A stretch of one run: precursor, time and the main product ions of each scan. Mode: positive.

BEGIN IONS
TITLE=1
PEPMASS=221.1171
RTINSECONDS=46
149.031 100
177.019 97
165.072 95
176.110 94
85.096 88
203.129 87
179.104 85
177.048 83
203.103 81
120.079 78
146.065 77
129.107 72
215.034 69
175.087 67
187.025 67
219.061 67
84.962 56
193.129 56
205.003 55
160.842 51
148.013 47
204.110 37
95.062 17
END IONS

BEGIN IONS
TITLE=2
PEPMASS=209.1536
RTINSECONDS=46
209.150 100
191.111 36
116.989 31
145.132 28
191.131 27
154.109 27
174.986 25
192.113 25
149.042 24
168.061 24
191.046 23
121.101 23
190.947 22
95.084 20
177.054 19
180.015 19
111.002 19
181.041 19
192.971 18
164.034 17
167.094 15
193.953 8
END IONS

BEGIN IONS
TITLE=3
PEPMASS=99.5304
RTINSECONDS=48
98.980 100
END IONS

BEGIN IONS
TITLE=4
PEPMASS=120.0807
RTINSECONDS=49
120.079 100
108.039 33
84.959 30
103.057 22
102.969 20
105.121 19
110.053 18
END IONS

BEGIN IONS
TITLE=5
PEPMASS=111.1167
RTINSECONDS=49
111.116 100
97.030 38
END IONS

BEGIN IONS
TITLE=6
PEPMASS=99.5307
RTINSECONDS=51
91.518 100
END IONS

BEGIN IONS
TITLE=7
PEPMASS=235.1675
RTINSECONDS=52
235.170 100
159.064 14
179.067 13
101.060 13
155.072 11
179.106 11
191.038 11
173.074 11
99.044 10
143.111 10
180.114 10
165.172 10
219.193 10
115.070 10
146.061 10
120.045 10
148.139 9
158.158 9
175.144 9
177.162 9
217.106 9
111.113 8
218.110 8
188.035 8
212.117 7
147.043 7
159.155 7
177.088 6
198.164 6
109.104 6
207.029 5
120.097 2
END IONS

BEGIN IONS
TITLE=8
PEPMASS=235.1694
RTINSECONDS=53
235.171 100
179.104 31
158.155 21
217.110 20
111.124 18
223.164 18
146.041 17
125.991 16
212.123 16
181.108 15
206.972 14
136.925 14
159.068 14
100.045 13
159.090 13
219.139 13
192.091 12
173.083 12
188.035 12
219.190 12
218.120 12
192.061 12
163.101 9
189.037 9
150.135 7
134.839 4
129.123 3
END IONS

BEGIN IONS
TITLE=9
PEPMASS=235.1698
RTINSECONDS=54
235.172 100
217.112 44
179.113 20
211.099 18
113.053 16
189.092 15
178.900 14
93.109 14
102.062 14
207.035 14
117.056 13
89.062 13
180.117 12
183.099 12
101.060 12
158.153 12
159.064 12
159.149 12
149.043 11
218.117 11
218.182 11
129.052 10
119.084 10
217.199 10
179.067 10
157.082 9
181.055 9
163.068 9
173.082 9
219.141 9
109.106 9
217.135 9
219.196 8
98.069 4
END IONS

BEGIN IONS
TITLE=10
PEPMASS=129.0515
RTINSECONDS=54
129.053 100
111.967 46
110.026 45
111.081 36
88.114 34
END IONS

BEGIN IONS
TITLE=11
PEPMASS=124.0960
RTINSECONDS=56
109.035 100
107.070 99
113.032 54
89.057 44
90.944 33
108.072 31
END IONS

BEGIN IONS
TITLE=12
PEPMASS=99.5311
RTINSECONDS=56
88.020 100
89.010 71
END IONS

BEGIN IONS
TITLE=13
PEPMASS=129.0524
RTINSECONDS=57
129.052 100
111.117 28
END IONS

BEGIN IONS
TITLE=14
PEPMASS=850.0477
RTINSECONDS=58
808.004 100
850.058 79
335.897 41
276.970 37
675.988 35
543.989 30
260.140 29
813.131 29
584.993 27
421.213 26
359.952 25
810.000 24
808.139 23
695.948 21
809.004 21
373.000 20
595.086 20
472.982 19
845.955 19
370.988 19
515.094 19
790.285 19
676.033 18
564.969 17
299.919 16
725.920 16
473.198 15
573.040 15
807.032 14
216.962 12
658.910 12
805.000 11
839.952 10
245.921 9
714.955 9
808.761 9
END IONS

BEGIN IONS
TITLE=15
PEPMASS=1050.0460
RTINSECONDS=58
129.052 100
396.998 20
129.082 20
492.999 17
128.839 17
128.151 17
130.053 16
801.457 15
496.926 13
605.152 12
490.975 12
883.831 12
449.902 11
922.983 11
944.004 11
550.840 11
828.818 11
134.168 10
960.487 10
832.846 10
506.021 9
364.807 9
821.913 9
439.981 9
922.017 9
943.949 8
593.206 8
1048.008 8
309.198 8
822.831 8
132.109 8
964.132 7
133.097 7
423.047 7
426.082 7
639.450 7
END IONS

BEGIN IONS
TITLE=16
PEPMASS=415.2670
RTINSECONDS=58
129.053 100
309.205 94
185.119 52
253.023 45
189.130 43
130.052 42
129.070 41
390.175 38
281.188 36
191.057 34
199.167 32
222.965 31
298.903 30
352.986 29
401.204 27
292.772 24
413.246 24
345.260 23
387.197 23
397.208 23
246.763 22
212.989 20
156.117 7
END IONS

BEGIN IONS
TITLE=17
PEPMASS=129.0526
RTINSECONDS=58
129.052 100
84.047 55
111.085 34
86.093 32
83.091 23
END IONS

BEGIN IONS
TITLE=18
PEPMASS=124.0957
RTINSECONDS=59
124.098 100
107.069 75
91.020 31
105.007 31
106.990 26
END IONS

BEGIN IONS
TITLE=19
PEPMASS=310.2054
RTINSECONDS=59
294.260 100
237.125 94
149.019 79
125.093 71
293.170 70
308.066 70
193.122 69
295.069 66
265.178 64
297.204 64
182.110 63
222.146 63
107.091 57
183.096 54
157.105 52
223.226 52
199.024 49
153.047 48
165.057 47
124.141 45
167.145 45
101.058 42
293.204 42
276.871 41
212.163 33
293.821 28
END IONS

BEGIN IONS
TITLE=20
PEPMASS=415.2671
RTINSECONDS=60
129.050 100
309.200 60
214.224 31
169.099 30
215.127 27
175.062 26
260.037 26
128.102 25
191.027 24
213.149 24
216.988 23
219.146 22
157.082 22
413.234 20
273.044 19
215.060 18
217.191 18
310.198 18
301.103 17
389.194 17
324.057 16
295.035 14
413.267 13
203.024 10
301.076 9
117.124 8
END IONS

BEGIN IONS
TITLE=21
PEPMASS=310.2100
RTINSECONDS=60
310.206 100
118.095 43
271.103 42
153.165 42
111.111 41
182.087 40
235.006 39
181.085 38
263.143 36
165.047 35
102.098 35
246.155 34
266.185 34
269.995 34
295.192 34
185.119 33
251.237 33
191.029 31
239.999 29
283.045 29
293.004 26
101.060 26
184.176 24
242.934 24
293.172 23
239.141 22
239.110 17
END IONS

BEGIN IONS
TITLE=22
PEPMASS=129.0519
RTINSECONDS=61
129.052 100
87.016 63
83.084 60
88.071 43
END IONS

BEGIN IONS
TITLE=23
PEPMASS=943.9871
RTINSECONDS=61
943.981 100
526.354 50
359.880 47
414.120 46
770.130 46
129.049 45
692.999 45
670.957 42
435.855 41
635.837 40
458.937 37
506.012 37
319.397 35
593.690 34
797.040 34
499.904 34
467.855 33
813.155 32
832.956 32
468.944 30
556.974 30
683.860 30
933.152 30
827.137 29
783.026 26
837.190 21
610.848 19
293.014 10
END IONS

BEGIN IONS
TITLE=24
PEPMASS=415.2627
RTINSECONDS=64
129.050 100
309.214 64
157.087 53
301.141 50
245.192 44
265.188 44
311.204 44
356.013 43
287.022 41
310.209 41
413.157 41
194.122 41
131.059 37
389.190 36
415.257 36
379.250 33
385.107 31
151.066 29
400.280 27
413.265 26
189.023 24
388.230 21
309.691 18
400.913 16
405.672 12
143.004 5
END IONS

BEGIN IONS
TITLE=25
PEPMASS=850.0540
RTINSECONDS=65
807.992 100
249.915 29
285.004 28
327.998 27
422.847 27
628.000 26
342.914 26
562.019 26
164.952 25
247.936 25
367.047 25
592.000 25
639.139 25
440.962 25
227.994 24
227.928 24
245.949 24
761.816 24
455.846 23
465.961 23
676.005 23
411.942 22
503.926 22
507.086 22
339.954 21
544.156 21
471.940 20
563.982 20
630.978 19
655.979 18
697.170 18
298.971 18
318.914 17
757.137 17
504.801 16
809.000 16
END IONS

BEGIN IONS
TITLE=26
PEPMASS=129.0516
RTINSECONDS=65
129.053 100
101.917 30
111.042 20
END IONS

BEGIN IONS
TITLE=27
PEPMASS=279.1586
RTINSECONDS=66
149.023 100
218.109 83
279.158 59
237.242 43
237.058 42
223.093 40
233.141 36
150.030 34
237.180 34
179.086 33
120.082 31
162.102 31
157.052 31
205.063 31
149.079 24
218.873 23
216.125 21
237.983 21
162.967 20
267.274 19
272.919 18
219.049 17
206.069 15
END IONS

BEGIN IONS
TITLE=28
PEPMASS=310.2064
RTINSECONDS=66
181.086 100
150.064 62
101.059 57
102.128 55
171.100 54
293.191 51
271.267 50
82.964 50
278.242 48
221.143 47
255.222 47
155.145 46
266.138 40
295.322 40
111.115 39
183.101 39
265.133 38
270.867 37
293.058 37
234.990 36
285.119 36
237.147 35
135.047 34
268.165 34
261.874 33
191.065 29
238.063 28
293.085 27
237.104 24
257.195 14
END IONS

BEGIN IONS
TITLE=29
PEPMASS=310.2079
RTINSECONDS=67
310.211 100
308.240 61
139.040 59
197.102 58
250.175 50
201.971 46
210.026 41
175.149 40
111.111 39
217.138 35
267.238 33
293.184 29
243.138 18
107.043 16
192.778 5
END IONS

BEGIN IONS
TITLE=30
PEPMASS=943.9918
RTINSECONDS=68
943.991 100
933.473 45
655.241 44
610.179 34
298.995 34
631.023 34
750.081 34
410.853 29
696.844 29
489.003 29
840.995 28
638.948 27
859.911 24
713.749 24
860.354 22
643.246 19
765.782 16
771.939 16
436.062 5
END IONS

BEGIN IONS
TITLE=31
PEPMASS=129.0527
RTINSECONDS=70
129.050 100
101.733 12
END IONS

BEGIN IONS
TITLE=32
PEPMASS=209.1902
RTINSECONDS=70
209.188 100
149.059 79
113.102 70
185.095 61
102.064 52
101.991 50
197.150 50
135.107 49
146.994 48
175.152 48
95.080 47
131.046 44
119.090 44
121.104 44
191.093 42
191.126 42
193.107 42
133.104 41
125.096 39
152.075 39
163.043 39
193.143 39
109.069 39
161.099 38
190.944 36
153.131 35
189.065 35
107.087 35
191.148 35
136.892 31
175.099 31
163.968 27
180.024 26
97.075 25
193.088 24
197.122 15
END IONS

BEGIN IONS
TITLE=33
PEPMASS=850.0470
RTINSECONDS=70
808.006 100
256.918 22
584.970 22
310.952 21
250.906 20
335.017 19
310.216 18
80.947 18
261.061 16
677.900 16
391.933 16
727.084 15
227.935 15
395.839 15
513.909 15
847.911 15
693.985 14
564.006 14
299.921 14
359.922 14
788.900 14
809.013 14
340.922 13
247.942 13
523.943 13
655.978 13
245.933 13
584.038 13
675.977 13
432.975 12
474.951 12
451.933 12
815.140 12
568.950 11
276.931 11
695.974 11
END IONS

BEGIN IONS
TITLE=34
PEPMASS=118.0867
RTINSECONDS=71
118.087 100
115.983 19
END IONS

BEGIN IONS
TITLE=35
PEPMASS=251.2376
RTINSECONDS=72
251.237 100
139.113 46
197.203 44
181.154 42
101.058 42
165.160 41
117.097 36
150.137 36
125.093 35
166.087 35
212.065 35
191.024 33
109.098 31
177.131 30
224.073 28
235.134 27
121.047 26
100.986 24
118.103 21
235.173 19
159.104 17
END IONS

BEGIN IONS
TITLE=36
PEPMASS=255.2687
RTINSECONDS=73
255.273 100
119.084 80
200.990 54
239.138 52
175.152 44
105.035 38
239.239 38
83.082 36
85.096 35
237.141 35
236.043 33
236.932 33
135.102 31
221.153 31
176.113 30
237.183 28
183.104 23
97.097 22
212.943 20
153.123 12
END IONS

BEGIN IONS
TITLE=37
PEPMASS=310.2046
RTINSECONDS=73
181.081 100
293.191 97
167.075 96
185.124 93
165.006 76
251.252 76
191.027 74
292.837 72
221.078 69
107.050 62
249.004 62
188.071 57
310.203 56
207.092 53
221.152 51
249.067 49
275.193 41
END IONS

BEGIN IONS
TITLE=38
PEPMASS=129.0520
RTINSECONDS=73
111.075 100
111.050 95
99.958 73
END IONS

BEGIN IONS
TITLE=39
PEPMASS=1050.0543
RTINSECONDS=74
129.054 100
185.119 25
674.845 20
132.117 20
129.080 18
374.908 17
802.916 16
114.100 15
943.986 14
130.155 14
665.079 14
922.048 14
293.198 13
648.896 13
480.866 12
380.013 12
636.925 11
174.156 7
850.048 7
891.080 7
977.941 5
END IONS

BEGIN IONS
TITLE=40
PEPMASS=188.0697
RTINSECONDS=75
146.060 100
144.083 92
118.069 60
170.059 58
166.983 48
169.143 48
129.051 47
142.066 45
158.153 45
170.960 43
126.100 41
97.095 39
131.023 39
151.079 37
174.098 36
118.962 35
162.001 35
169.088 35
152.124 33
143.078 27
171.129 23
END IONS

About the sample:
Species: Homo sapiens
Acquired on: maXis
Study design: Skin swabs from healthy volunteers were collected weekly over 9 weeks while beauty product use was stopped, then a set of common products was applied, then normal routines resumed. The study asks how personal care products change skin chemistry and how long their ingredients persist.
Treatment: no beauty products
Material: skin swab, Foot
Time: week 3.5
Clinical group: healthy
Method: C18 positive ESI, maXis Q-TOF
Title: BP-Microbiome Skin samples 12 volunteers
